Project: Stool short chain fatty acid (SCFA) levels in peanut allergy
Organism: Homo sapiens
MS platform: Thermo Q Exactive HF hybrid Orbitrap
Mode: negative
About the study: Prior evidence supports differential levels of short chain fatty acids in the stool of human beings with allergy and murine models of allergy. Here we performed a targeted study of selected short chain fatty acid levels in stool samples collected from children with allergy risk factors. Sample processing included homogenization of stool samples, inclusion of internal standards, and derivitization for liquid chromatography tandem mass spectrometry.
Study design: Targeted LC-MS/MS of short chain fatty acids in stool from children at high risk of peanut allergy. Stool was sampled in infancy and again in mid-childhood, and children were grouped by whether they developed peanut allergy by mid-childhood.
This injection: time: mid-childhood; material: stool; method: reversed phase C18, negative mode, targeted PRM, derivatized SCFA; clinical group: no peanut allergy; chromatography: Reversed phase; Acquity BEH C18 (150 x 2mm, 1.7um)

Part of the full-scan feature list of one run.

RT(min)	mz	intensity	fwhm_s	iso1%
5.96	209.076	5.4e3	4	-
5.96	165.055	1.1e4	15	-
5.96	340.098	6.3e3	2	-
5.96	172.829	5.4e3	9	-
5.97	377.066	2.2e4	3	-
5.97	404.085	2.1e4	3	-
5.97	293.089	1.2e4	2	-
5.97	294.093	8.2e3	3	-
5.97	379.063	8.1e3	3	-
5.98	409.077	2.7e4	3	-
5.98	200.997	1.6e4	4	-
5.98	365.889	8.7e3	3	-
5.98	354.069	8.2e3	3	-
5.98	455.083	7.6e3	2	-
5.98	259.014	6.7e3	9	-
5.98	189.132	2.3e4	3	-
5.98	291.074	1.9e4	3	-
5.98	337.079	1.4e4	3	-
5.98	277.094	1.2e4	3	-
5.98	221.104	7.4e3	2	-
5.98	352.873	6.7e3	20	-
5.99	323.100	7.5e3	3	-
5.99	171.019	6.9e3	3	-
5.99	168.947	6.4e3	3	-
6.00	265.911	1.8e4	65	-
6.00	180.923	1.0e4	16	-
6.00	159.886	5.4e3	3	-
6.00	174.914	1.5e4	10	-
6.00	235.861	1.0e4	10	-
6.00	315.864	9.2e3	65	-
6.00	411.894	6.9e3	61	-
6.01	275.906	1.2e4	67	-
6.01	224.883	7.5e3	63	-
6.01	411.855	6.6e3	34	-
6.01	329.102	6.1e3	2	-
6.01	356.121	8.8e3	3	-
6.01	201.076	7.6e3	63	-
6.01	231.863	6.3e3	14	-
6.01	293.126	2.4e4	3	-
6.01	292.871	7.7e3	13	-
6.01	273.923	6.3e3	16	-
6.02	240.911	1.6e4	55	-
6.02	160.914	8.6e3	3	-
6.02	171.831	8.0e3	3	-
6.02	301.934	5.7e3	6	-
6.02	257.819	1.1e4	61	-
6.02	392.870	6.5e3	15	-
6.02	231.087	5.4e3	9	-
6.03	191.931	6.4e3	2	-
6.03	324.882	1.1e4	65	-
6.03	189.076	7.7e3	22	-
6.03	159.886	5.8e3	3	-
6.03	242.875	5.7e3	4	-
6.04	168.948	7.7e3	3	-
6.04	198.885	5.5e3	3	-
6.04	225.002	5.4e3	6	-
6.04	213.038	5.4e3	2	-
6.04	399.920	1.2e4	61	-
6.04	200.919	6.8e3	40	-
6.05	425.072	1.2e4	3	-
6.05	190.014	8.8e3	3	-
6.05	345.902	6.3e3	4	-
6.05	393.061	6.2e3	2	-
6.05	219.862	5.9e3	11	-
6.05	231.871	5.3e3	1	-
6.05	285.098	5.3e3	2	-
6.05	235.990	1.0e4	6	-
6.05	181.016	9.0e3	6	-
6.05	171.019	7.3e3	10	-
6.05	336.168	7.3e3	2	-
6.05	207.984	5.6e3	5	-
6.06	265.131	2.3e4	2	-
6.06	174.996	1.5e4	6	-
6.06	245.103	1.1e4	54	-
6.06	266.910	7.9e3	10	-
6.06	180.812	7.0e3	20	-
6.06	284.089	5.8e3	4	-
6.06	180.930	1.0e4	7	-
6.06	175.060	5.9e3	7	-
6.06	196.946	1.9e4	65	-
6.06	189.132	1.1e4	3	-
6.07	182.899	1.2e4	68	-
6.07	291.865	6.8e3	18	-
6.07	247.924	2.1e4	67	-
6.07	168.948	7.0e3	2	-
6.07	158.892	6.7e3	21	-
6.08	171.831	6.3e3	5	-
6.08	199.002	5.5e3	4	-
6.08	180.923	7.9e3	3	-
6.08	241.108	5.7e3	11	-
6.09	240.994	8.6e3	3	-
6.09	168.923	6.1e3	5	-
6.09	236.936	6.0e3	8	-
6.09	322.152	1.1e4	2	-
6.09	210.949	9.2e3	31	-
6.09	267.924	5.4e3	3	-
6.10	334.066	9.5e3	3	-
6.11	160.914	7.8e3	1	-
6.11	219.931	5.3e3	2	-
6.11	307.105	2.6e4	3	-
6.11	174.914	1.5e4	6	-
6.11	221.903	9.6e3	63	-
6.11	375.092	6.1e3	2	-
6.11	207.878	5.5e3	13	-
6.12	153.996	1.0e4	3	-
6.12	273.135	5.5e3	4	-
6.12	272.890	6.1e3	13	-
6.12	335.897	5.7e3	6	-
6.12	237.924	5.3e3	3	-
6.13	261.134	1.2e4	17	-
6.13	160.914	6.8e3	4	-
6.13	242.875	5.9e3	4	-
6.13	157.871	5.3e3	4	-
6.13	171.831	8.0e3	8	-
6.13	179.980	6.0e3	6	-
6.13	156.066	6.0e3	35	-
6.14	389.124	9.4e3	3	-
6.14	416.143	7.4e3	3	-
6.14	373.905	5.9e3	9	-
6.15	168.948	7.1e3	5	-
6.15	301.918	1.5e4	66	-
6.15	202.918	6.1e3	12	-
6.16	174.997	1.3e4	3	-
6.16	160.914	9.5e3	4	-
6.16	180.929	9.1e3	4	-
6.16	463.896	5.9e3	9	-
6.16	377.135	1.5e4	3	-
6.17	373.256	5.5e3	2	-
6.17	308.142	1.8e4	3	-
6.17	255.822	1.1e4	31	-
6.17	191.144	6.9e3	2	-
6.17	191.930	6.5e3	4	-
6.17	462.880	6.3e3	5	-
6.18	469.913	5.6e3	5	-
6.18	384.875	5.3e3	5	-
6.18	271.119	6.1e3	24	-
6.19	366.040	1.9e4	4	-
6.19	219.862	6.0e3	10	-
6.19	172.829	5.7e3	3	-
6.19	244.897	5.6e3	2	-
6.19	330.899	1.2e4	67	-
6.19	263.150	9.7e3	41	-
6.19	398.887	5.7e3	3	-
6.19	204.956	5.6e3	4	-
6.19	423.008	5.5e3	2	-
6.19	321.114	3.3e4	3	-
6.19	419.013	3.2e4	3	-
6.19	421.010	2.5e4	2	-
6.19	174.914	1.5e4	3	-
6.19	235.862	1.0e4	9	-
6.19	181.931	6.0e3	27	-
6.20	365.889	8.4e3	5	-
6.20	322.893	5.5e3	3	-
6.20	402.190	7.4e3	1	-
6.20	364.878	6.7e3	61	-
6.21	235.992	1.0e4	6	-
6.21	241.102	9.3e3	3	-
6.21	160.914	9.1e3	3	-
6.21	172.069	8.0e3	26	-
6.21	259.909	6.0e3	6	-
6.21	191.930	5.5e3	5	-
6.22	222.886	1.2e4	63	-
6.22	283.947	5.7e3	8	-
6.22	407.205	5.6e3	2	-
6.22	186.113	5.4e3	4	-
6.22	180.929	8.4e3	15	-
6.22	238.083	7.4e3	2	-
6.23	197.807	5.7e3	3	-
6.23	209.833	1.7e4	62	-
6.23	200.129	6.6e3	33	-
6.24	222.911	7.4e3	53	-
6.24	317.892	7.1e3	63	-
6.24	200.940	6.7e3	54	-
6.24	249.919	6.6e3	45	-
6.24	345.902	5.7e3	5	-
6.24	153.932	5.4e3	15	-
6.24	191.931	7.7e3	4	-
6.24	161.893	6.6e3	40	-
6.24	236.936	5.8e3	6	-
6.24	211.097	1.4e4	64	-
6.24	235.861	1.0e4	6	-
6.24	164.895	5.8e3	2	-
6.25	325.056	1.3e4	3	-
6.25	320.064	2.8e4	3	-
6.25	354.967	8.7e3	2	-
6.25	258.065	5.4e3	1	-
6.26	291.865	6.4e3	27	-
6.26	357.954	6.8e3	3	-
6.26	462.879	6.4e3	8	-
6.26	180.912	6.2e3	27	-
6.26	352.873	5.4e3	16	-
6.27	171.831	6.3e3	5	-
6.27	165.894	5.4e3	4	-
6.27	168.948	8.3e3	4	-
6.28	391.897	6.2e3	40	-
6.29	168.923	6.8e3	9	-
6.29	202.960	5.8e3	21	-
6.29	169.833	1.7e4	59	-
6.29	235.990	1.1e4	5	-
6.29	181.015	9.4e3	4	-
6.29	231.124	6.8e3	24	-
6.29	291.110	6.5e3	3	-
6.29	345.864	5.8e3	8	-
6.29	207.984	5.6e3	3	-
6.30	369.861	6.8e3	25	-
6.30	202.918	5.4e3	3	-
6.30	174.915	1.1e4	1	-
6.30	160.914	9.2e3	5	-
6.30	180.930	9.0e3	3	-
6.30	231.863	5.9e3	6	-
6.30	197.807	5.9e3	4	-
6.31	323.909	1.1e4	65	-
6.31	302.078	6.8e3	3	-
6.31	168.919	6.3e3	22	-
6.31	322.152	1.4e4	2	-
6.31	171.831	6.7e3	2	-
6.31	186.113	5.3e3	3	-
6.32	265.851	1.6e4	62	-
6.32	187.061	7.1e3	32	-
6.33	296.089	1.6e4	3	-
6.33	282.129	8.0e3	3	-
6.33	322.115	7.9e3	3	-
6.33	264.063	6.8e3	2	-
6.33	283.135	5.7e3	2	-
6.33	320.118	2.9e4	3	-
6.33	352.129	1.2e4	3	-
6.33	383.030	6.8e3	3	-
6.33	181.017	6.4e3	2	-
6.33	235.992	5.7e3	1	-
6.33	165.894	5.5e3	2	-
6.34	350.074	1.7e4	3	-
6.34	323.100	1.5e4	3	-
6.34	381.032	9.5e3	3	-
6.34	237.924	5.7e3	10	-
6.34	174.914	1.5e4	9	-
6.34	220.924	5.6e3	8	-
6.34	235.861	9.9e3	10	-
6.34	267.909	8.6e3	64	-
6.34	191.930	6.0e3	5	-
6.34	273.923	5.7e3	9	-
6.35	382.193	6.1e3	2	-
6.35	195.967	5.5e3	2	-
6.35	237.107	5.4e3	6	-
6.35	164.895	6.5e3	8	-
6.35	201.113	5.9e3	21	-
6.35	239.092	5.5e3	4	-
6.36	282.073	1.4e4	2	-
6.36	158.892	5.8e3	11	-
6.36	204.956	5.5e3	15	-
6.36	342.106	7.4e3	3	-
6.36	236.936	6.1e3	15	-
6.37	160.914	9.1e3	4	-
6.37	168.948	7.3e3	8	-
6.37	268.921	5.7e3	6	-
6.38	241.069	8.6e3	42	-
6.38	387.876	5.9e3	34	-
6.38	239.935	5.7e3	7	-
6.38	273.135	5.5e3	8	-
6.38	174.998	1.3e4	2	-
6.38	443.028	9.9e3	4	-
6.39	231.087	5.7e3	13	-
6.39	337.116	1.0e4	3	-
6.39	160.914	1.0e4	3	-
6.39	299.114	6.8e3	16	-
6.39	286.912	6.4e3	26	-
6.39	231.871	5.9e3	1	-
6.39	367.907	5.6e3	3	-
6.39	283.947	5.3e3	4	-
6.39	295.905	5.3e3	3	-
6.39	171.831	7.8e3	5	-
6.39	202.960	5.4e3	2	-
6.40	191.931	5.7e3	5	-
6.40	301.934	5.6e3	3	-
6.40	385.880	5.3e3	2	-
6.40	266.078	1.7e4	3	-
6.40	271.065	6.5e3	21	-
6.40	463.896	5.7e3	4	-
6.40	217.108	5.4e3	6	-
6.41	180.923	9.0e3	21	-
6.41	273.923	5.6e3	10	-
6.42	171.019	5.6e3	3	-
6.42	190.014	5.3e3	4	-
6.42	367.218	7.8e3	2	-
6.42	242.875	5.8e3	4	-
6.42	196.885	6.0e3	26	-
6.44	160.914	9.3e3	1	-
6.44	187.941	6.8e3	45	-
6.45	174.996	1.6e4	9	-
6.45	331.082	9.2e3	3	-
6.45	165.894	5.4e3	2	-
6.45	398.887	5.4e3	6	-
6.45	191.144	9.0e3	2	-
6.45	168.948	8.4e3	3	-
6.45	171.831	7.3e3	2	-
6.45	238.890	6.3e3	9	-
6.46	362.147	7.0e3	2	-
6.46	168.923	6.1e3	17	-
6.46	314.874	5.8e3	2	-
6.46	345.864	5.8e3	26	-
6.46	241.108	5.3e3	6	-
6.46	292.058	1.0e4	3	-
6.46	250.965	1.0e4	64	-
6.46	219.862	6.3e3	34	-
6.46	160.914	7.2e3	1	-
6.46	417.925	6.7e3	24	-
6.47	180.929	1.0e4	6	-
6.48	180.813	6.0e3	3	-
6.48	312.936	5.5e3	2	-
6.48	285.080	2.4e4	20	-
6.48	186.113	5.4e3	6	-
6.48	385.939	5.3e3	2	-
6.49	202.014	1.4e4	3	-
6.49	180.812	6.2e3	32	-
6.50	220.072	2.5e4	4	-
6.50	363.960	2.0e4	3	-
6.50	300.039	1.7e4	4	-
6.50	265.060	8.0e3	3	-
6.50	389.892	6.6e3	21	-
6.50	164.895	5.4e3	17	-
6.51	361.962	2.6e4	3	-
6.51	400.038	1.1e4	3	-
6.51	364.949	1.0e4	3	-
6.51	322.021	7.6e3	2	-
6.51	437.849	7.4e3	60	-
6.51	191.931	5.9e3	6	-
6.51	302.036	5.9e3	2	-
6.51	259.910	6.0e3	3	-
6.51	187.061	5.9e3	11	-
6.52	199.097	1.6e4	58	-
6.52	244.897	6.7e3	25	-
6.52	306.938	5.7e3	4	-
6.52	371.098	1.9e4	2	-
6.52	160.914	7.3e3	4	-
6.52	266.910	6.6e3	28	-
6.53	273.135	6.5e3	6	-
6.53	171.831	8.0e3	12	-
6.53	296.948	5.8e3	10	-
6.54	380.056	2.9e4	3	17
6.54	314.874	5.6e3	24	-
6.54	365.889	8.4e3	6	-
6.54	168.835	6.1e3	5	-
6.54	191.930	5.7e3	3	-
6.55	170.870	6.5e3	20	-
6.55	160.914	6.5e3	3	-
6.55	463.896	5.7e3	20	-
6.56	277.094	7.6e3	2	-
6.56	291.110	5.9e3	2	-
6.56	206.057	2.1e4	3	-
6.56	266.078	1.3e4	4	-
6.56	298.104	7.0e3	2	-
6.56	184.889	6.8e3	28	-
6.56	259.909	5.9e3	7	-
6.56	225.002	5.4e3	2	-
6.57	174.914	1.6e4	8	-
6.57	235.861	1.0e4	4	-
6.57	179.034	8.2e3	11	-
6.58	191.931	5.5e3	2	-
6.59	167.836	2.0e4	60	-
6.59	242.875	6.1e3	3	-
6.59	411.855	5.4e3	7	-
6.59	201.113	5.3e3	11	-
6.60	156.066	5.8e3	7	-
6.60	250.083	5.7e3	2	-
6.60	168.948	7.6e3	14	-
6.60	265.928	6.2e3	16	-
6.60	189.921	5.4e3	6	-
6.60	175.060	5.4e3	3	-
6.61	292.871	6.7e3	20	-
6.61	202.960	5.6e3	4	-
6.61	468.897	5.5e3	17	-
6.62	271.119	8.0e3	24	-
6.62	209.935	1.1e4	66	-
6.62	338.969	8.5e3	2	-
6.62	383.006	8.0e3	2	-
6.62	249.032	7.3e3	4	-
6.62	358.861	6.5e3	18	-
6.62	352.076	5.5e3	1	-
6.63	239.080	1.1e4	2	-
6.63	374.058	1.1e4	3	-
6.63	335.982	1.0e4	2	-
6.63	235.862	9.8e3	5	-
6.63	180.929	8.5e3	6	-
6.63	368.041	6.8e3	2	-
6.63	337.980	6.3e3	2	-
6.63	312.936	6.2e3	7	-
6.63	384.894	6.2e3	7	-
6.63	255.033	5.6e3	8	-
6.63	180.812	5.5e3	4	-
6.63	189.076	5.5e3	9	-
6.63	362.147	6.0e3	2	-
6.63	337.116	2.1e4	3	-
6.63	173.118	5.3e3	7	-
6.64	267.848	1.3e4	64	-
6.64	325.907	7.4e3	65	-
6.64	193.050	5.6e3	5	-
6.64	153.932	5.6e3	19	-
6.65	362.100	2.4e4	3	20
6.65	316.094	2.2e4	3	-
6.65	433.837	5.7e3	1	-
6.65	196.885	5.4e3	6	-
